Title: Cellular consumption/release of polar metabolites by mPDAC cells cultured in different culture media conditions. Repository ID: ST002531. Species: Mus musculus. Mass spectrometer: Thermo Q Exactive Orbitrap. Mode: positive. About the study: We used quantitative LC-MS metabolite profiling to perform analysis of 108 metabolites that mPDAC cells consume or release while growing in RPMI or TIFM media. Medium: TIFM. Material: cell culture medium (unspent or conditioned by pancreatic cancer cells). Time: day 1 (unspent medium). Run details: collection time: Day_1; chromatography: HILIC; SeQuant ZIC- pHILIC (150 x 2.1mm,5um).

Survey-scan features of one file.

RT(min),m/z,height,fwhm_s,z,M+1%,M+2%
13.03,218.212,6.2e4,19,-,-,-
13.03,144.048,5.7e4,22,-,-,-
13.03,154.087,5.5e4,34,-,-,-
13.03,214.181,5.5e4,37,-,-,-
13.03,184.109,5.4e4,77,-,-,-
13.03,318.301,5.3e4,41,-,-,-
13.03,212.165,5.3e4,25,-,-,-
13.03,217.119,5.1e4,24,-,-,-
13.03,680.480,4.7e4,55,-,-,-
13.03,211.764,4.6e4,10,-,-,-
13.03,165.625,4.6e4,14,-,-,-
13.03,301.950,4.4e4,12,-,-,-
13.03,144.157,4.4e4,26,-,-,-
13.03,128.350,4.2e4,29,-,-,-
13.03,151.087,4.1e4,8,-,-,-
13.03,119.329,4.0e4,12,-,-,-
13.03,341.046,4.0e4,16,-,-,-
13.03,107.608,3.8e4,14,-,-,-
13.03,231.124,3.8e4,31,-,-,-
13.05,177.061,3.9e5,17,-,-,-
13.05,274.275,2.2e5,207,-,-,-
13.05,217.054,1.5e5,18,-,-,-
13.05,188.129,8.9e4,45,-,-,-
13.05,116.075,8.8e4,17,-,-,-
13.05,136.049,8.1e4,46,-,-,-
13.05,344.229,6.5e4,25,-,-,-
13.05,482.406,6.3e4,24,-,-,-
13.05,159.438,6.2e4,16,-,-,-
13.05,391.071,6.1e4,13,-,-,-
13.05,662.520,6.0e4,19,-,-,-
13.05,271.363,5.3e4,28,-,-,-
13.05,202.108,5.1e4,36,-,-,-
13.05,146.093,4.4e4,10,-,-,-
13.05,168.077,4.4e4,51,-,-,-
13.05,92.482,4.4e4,26,-,-,-
13.05,94.785,4.3e4,23,-,-,-
13.05,264.962,4.3e4,11,-,-,-
13.05,128.710,4.2e4,20,-,-,-
13.05,82.048,4.1e4,49,-,-,-
13.05,360.180,3.9e4,22,-,-,-
13.05,164.137,3.8e4,54,-,-,-
13.07,138.120,1.8e5,18,-,-,-
13.07,182.078,9.7e4,12,-,-,-
13.07,158.093,4.8e4,14,-,-,-
13.07,192.272,4.2e4,29,-,-,-
13.07,227.140,3.9e4,36,-,-,-
13.09,133.111,1.8e5,13,-,-,-
13.09,133.110,1.6e5,17,-,-,-
13.09,174.149,1.1e5,21,-,-,-
13.09,159.494,1.0e5,7,-,-,-
13.09,177.087,8.5e4,19,-,-,-
13.09,331.134,7.8e4,13,-,-,-
13.09,297.218,7.5e4,53,-,-,-
13.09,275.039,7.0e4,13,-,-,-
13.09,297.020,6.7e4,13,-,-,-
13.09,162.077,6.3e4,82,-,-,-
13.09,253.192,5.4e4,11,-,-,-
13.09,168.069,5.2e4,13,-,-,-
13.09,141.066,4.7e4,49,-,-,-
13.09,217.107,4.6e4,17,-,-,-
13.09,158.118,4.5e4,92,-,-,-
13.09,181.134,4.4e4,46,-,-,-
13.09,183.113,4.1e4,77,-,-,-
13.09,526.433,3.7e4,39,-,-,-
13.11,120.104,6.5e5,8,-,-,-
13.11,133.138,8.0e4,10,-,-,-
13.11,144.928,7.3e4,58,-,-,-
13.11,553.857,6.9e4,7,-,-,-
13.11,383.219,6.6e4,60,-,-,-
13.11,138.098,5.6e4,22,-,-,-
13.11,138.056,4.9e4,16,-,-,-
13.11,283.026,4.4e4,12,-,-,-
13.11,455.001,3.8e4,8,-,-,-
13.13,133.082,2.3e5,19,-,-,-
13.13,415.212,1.8e5,36,1,31,-
13.13,310.311,1.2e5,58,-,-,-
13.13,171.138,5.5e4,31,-,-,-
13.13,283.166,4.8e4,46,-,-,-
13.13,250.192,4.3e4,64,-,-,-
13.13,138.072,4.1e4,13,-,-,-
13.15,240.171,7.5e4,36,-,-,-
13.15,234.186,6.5e4,60,-,-,-
13.15,106.972,4.8e4,54,-,-,-
13.15,211.170,3.8e4,31,-,-,-
13.17,332.186,1.1e5,42,-,-,-
13.17,424.046,7.3e4,7,-,-,-
13.17,189.135,6.6e4,14,-,-,-
13.17,394.353,6.0e4,23,-,-,-
13.17,300.202,5.5e4,64,-,-,-
13.17,523.469,4.7e4,11,-,-,-
13.17,311.233,4.2e4,11,-,-,-
13.17,256.176,4.1e4,34,-,-,-
13.17,100.087,4.0e4,13,-,-,-
13.19,138.120,1.2e5,14,-,-,-
13.19,238.200,7.1e4,50,-,-,-
13.19,228.233,5.2e4,45,-,-,-
13.19,146.118,4.0e4,19,-,-,-
13.21,133.093,4.3e5,7,-,-,-
13.21,438.150,1.8e5,12,-,-,-
13.21,298.220,1.7e5,19,-,-,-
